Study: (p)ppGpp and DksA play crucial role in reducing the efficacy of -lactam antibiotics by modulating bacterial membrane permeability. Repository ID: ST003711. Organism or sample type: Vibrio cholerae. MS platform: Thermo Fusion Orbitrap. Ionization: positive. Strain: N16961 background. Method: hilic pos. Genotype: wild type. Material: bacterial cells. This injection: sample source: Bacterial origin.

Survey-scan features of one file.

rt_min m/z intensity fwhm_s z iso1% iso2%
0.16 285.0945 6.3e3 25 - - -
0.19 888.4156 6.3e3 18 - - -
0.25 891.4488 7.8e3 41 - - -
0.25 538.1626 6.8e3 12 - - -
0.31 136.1122 6.0e3 20 - - -
0.37 222.7961 7.4e3 28 - - -
0.40 331.7618 7.5e3 32 - - -
0.40 89.0792 6.5e3 30 - - -
0.40 104.1071 6.1e3 12 - - -
0.40 823.7050 5.9e3 16 - - -
0.43 436.6339 6.2e3 12 - - -
0.46 119.9249 6.2e3 23 - - -
0.49 114.0663 6.7e3 32 - - -
0.52 251.9811 6.1e3 32 - - -
0.55 933.3073 6.6e3 11 - - -
0.58 826.6637 8.1e3 39 - - -
0.58 511.1942 6.8e3 25 - - -
0.61 130.0863 6.5e3 14 - - -
0.63 968.2140 6.6e3 27 - - -
0.66 886.4938 6.7e3 27 - - -
0.66 97.0398 6.0e3 25 - - -
0.66 685.2034 6.0e3 20 - - -
0.69 90.0551 6.5e3 23 - - -
0.69 118.0686 6.4e3 21 - - -
0.69 299.0541 6.3e3 28 - - -
0.69 221.1384 6.2e3 23 - - -
0.72 124.0825 7.0e3 25 - - -
0.72 145.1336 6.4e3 37 - - -
0.72 178.1227 6.3e3 41 - - -
0.72 388.7314 5.9e3 18 - - -
0.75 719.3953 6.1e3 14 - - -
0.78 191.1040 7.1e3 34 - - -
0.78 555.5568 7.0e3 27 - - -
0.78 876.5077 6.7e3 30 - - -
0.78 502.2649 6.3e3 11 - - -
0.81 759.2225 6.2e3 34 - - -
0.84 196.9524 7.3e3 39 - - -
0.90 364.3422 8.1e4 5 - - -
0.90 437.1971 6.6e4 5 - - -
0.90 583.3053 6.0e4 5 1 35 -
0.90 408.3684 3.8e4 7 - - -
0.93 424.3634 8.5e4 7 - - -
0.93 468.3896 7.5e4 5 - - -
0.93 406.2338 6.8e4 7 - - -
0.93 813.5037 5.5e4 5 - - -
0.93 452.3947 4.0e4 7 - - -
0.93 708.5164 3.5e4 9 1 40 -
0.96 589.5191 6.2e4 5 - - -
0.96 732.5182 5.1e4 7 1 37 -
0.96 777.5390 4.0e4 7 - - -
0.96 771.4777 1.1e4 7 - - -
0.99 706.5022 5.5e4 9 1 37 -
0.99 311.2581 5.3e4 7 - - -
0.99 693.4703 4.7e4 7 - - -
0.99 708.4816 3.3e4 7 - - -
0.99 731.4265 2.5e4 7 - - -
0.99 313.2737 1.6e4 7 - - -
1.02 733.4418 6.8e4 9 1 40 -
1.02 701.4097 6.3e4 7 1 45 -
1.02 538.1622 2.6e4 5 - - -
1.08 690.5068 8.8e4 7 1 52 -
1.08 530.3479 8.3e4 9 - - -
1.08 662.4755 8.1e4 7 - - -
1.08 376.1694 7.9e4 7 - - -
1.08 410.2197 6.8e4 7 - - -
1.08 390.2394 6.7e4 7 - - -
1.08 797.4129 5.8e4 5 1 47 -
1.08 782.5534 3.6e4 9 - - -
1.11 796.5690 8.9e4 7 1 71 -
1.11 361.2362 7.8e4 7 - - -
1.11 328.3213 5.4e4 7 - - -
1.11 375.2523 5.3e4 5 - - -
1.11 350.3261 5.3e4 7 - - -
1.11 512.1926 4.3e4 9 - - -
1.11 322.2739 2.8e4 12 - - -
1.14 768.1853 8.3e4 9 - - -
1.14 531.2588 6.8e4 7 - - -
1.14 471.3078 6.3e4 5 - - -
1.14 513.2480 4.0e4 11 - - -
1.14 298.2741 3.9e4 7 - - -
1.14 264.7553 2.9e4 11 - - -
1.17 477.8601 7.8e4 7 - - -
1.17 521.3847 7.7e4 7 - - -
1.17 515.2637 7.1e4 7 - - -
1.17 297.1332 5.1e4 9 - - -
1.17 681.4958 4.0e4 7 - - -
1.17 228.1960 2.9e4 5 - - -
1.17 256.2634 1.9e4 12 - - -
1.20 429.1907 8.1e4 7 - - -
1.20 533.2745 7.4e4 7 - - -
1.20 645.4659 3.0e4 7 - - -
1.20 332.2069 2.5e4 7 - - -
1.20 755.5283 2.1e4 16 - - -
1.20 353.1362 1.9e4 9 - - -
1.23 123.0805 7.3e4 11 - - -
1.23 500.2981 6.6e4 7 - - -
1.23 489.2596 5.1e4 7 - - -
1.23 464.2280 5.0e4 7 - - -
1.23 213.8473 4.2e4 9 - - -
1.23 287.7798 3.7e4 7 - - -
1.23 309.2275 2.9e4 9 - - -
1.23 324.2017 2.5e4 7 - - -
1.23 115.0754 2.3e4 16 - - -
1.23 267.1591 2.1e4 5 - - -
1.23 448.2538 2.0e4 5 - - -
1.23 101.0598 2.0e4 11 - - -
1.23 169.0859 1.9e4 7 - - -
1.23 285.1697 1.8e4 7 - - -
1.23 239.1642 1.8e4 9 - - -
1.23 121.1012 1.7e4 11 - - -
1.23 97.0649 1.7e4 7 - - -
1.23 181.1223 1.6e4 7 - - -
1.23 339.1206 1.6e4 7 - - -
1.23 327.1205 1.3e4 7 - - -
1.23 411.1780 1.2e4 7 - - -
1.25 357.1310 5.9e4 7 - - -
1.25 329.1361 5.3e4 7 - - -
1.25 114.8939 4.5e4 11 - - -
1.25 505.3119 4.0e4 5 - - -
1.25 289.1412 3.0e4 9 - - -
1.25 122.0965 2.6e4 5 - - -
1.25 387.1783 2.2e4 7 - - -
1.25 382.2435 2.1e4 7 - - -
1.25 183.1016 1.8e4 11 - - -
1.25 297.1099 1.7e4 7 - - -
1.25 252.1887 1.7e4 350 - - -
1.25 141.0911 1.6e4 11 - - -
1.25 155.1067 1.6e4 9 - - -
1.25 343.1519 1.3e4 7 - - -
1.25 313.1049 1.2e4 12 - - -
1.25 166.0863 1.1e4 7 - - -
1.28 403.1729 6.6e4 7 - - -
1.28 774.5276 3.4e4 5 - - -
1.34 549.4878 7.6e4 7 - - -
1.34 702.5066 7.0e4 7 - - -
1.34 300.2896 5.8e4 12 - - -
1.37 436.2824 7.5e4 7 - - -
1.37 700.4313 6.9e4 7 - - -
1.37 585.3749 6.2e4 7 - - -
1.37 244.1908 5.4e4 7 - - -
1.37 712.4893 5.4e4 11 1 37 -
1.37 346.2228 5.3e4 9 - - -
1.37 318.1916 3.9e4 7 - - -
1.37 316.3210 3.5e4 7 - - -
1.37 702.4475 3.2e4 9 - - -
1.37 226.1801 2.8e4 7 - - -
1.37 703.4513 2.6e4 7 - - -
1.40 432.2803 7.4e4 5 - - -
1.40 242.2842 6.7e4 7 - - -
1.40 413.3373 5.8e4 7 - - -
1.40 314.3417 4.5e4 7 - - -
1.40 834.5492 4.4e4 7 - - -
1.40 476.2749 4.0e4 7 - - -
1.40 584.3565 3.5e4 7 - - -
1.40 650.8975 2.9e4 7 - - -
1.40 277.2642 2.5e4 9 - - -
1.40 453.2095 2.4e4 7 - - -
1.40 365.1574 2.4e4 11 - - -
1.40 540.3300 2.3e4 7 - - -
1.40 372.2746 2.2e4 7 - - -
1.40 475.2644 1.9e4 7 - - -
1.40 289.2569 1.6e4 11 - - -
1.40 227.2230 1.3e4 28 - - -
1.40 125.0710 1.2e4 32 - - -
1.43 530.2048 8.1e4 5 - - -
1.43 300.2019 6.3e4 16 - - -
1.43 230.2479 5.2e4 7 - - -
1.43 766.4188 4.5e4 16 1 54 -
1.43 528.1890 4.1e4 7 - - -
1.43 606.3711 3.6e4 9 - - -
1.43 203.2230 3.5e4 9 - - -
1.43 562.3434 2.6e4 7 - - -
1.43 249.9337 2.2e4 5 - - -
1.43 409.1835 2.0e4 7 - - -
1.43 496.3040 1.4e4 7 - - -
1.46 140.0020 8.8e4 26 - - -
1.46 181.0285 8.4e4 23 - - -
1.46 239.1490 6.2e4 16 - - -
1.46 215.2230 5.5e4 14 - - -
1.46 277.1048 5.2e4 12 - - -
1.46 165.0509 3.9e4 23 - - -
1.46 256.1755 3.1e4 14 - - -
1.46 97.0398 3.1e4 9 - - -
1.46 316.1756 2.3e4 16 - - -
1.46 247.0747 2.2e4 11 - - -
1.46 120.9664 2.0e4 28 - - -
1.46 194.1176 2.0e4 39 - - -
1.49 453.3436 5.8e4 12 1 27 -
1.49 340.2595 5.5e4 19 - - -
1.49 285.2285 3.5e4 9 - - -
1.49 265.1313 3.4e4 10 - - -
1.49 738.5279 2.2e4 9 1 49 -
1.49 236.9154 2.0e4 25 - - -
1.49 158.0125 1.8e4 26 - - -
1.49 378.2155 1.7e4 9 - - -
1.49 94.9297 1.6e4 18 - - -
1.49 721.5065 1.5e4 16 1 42 -
1.49 416.2138 1.4e4 12 - - -
1.49 199.0012 1.4e4 16 - - -
1.49 169.0374 1.4e4 7 - - -
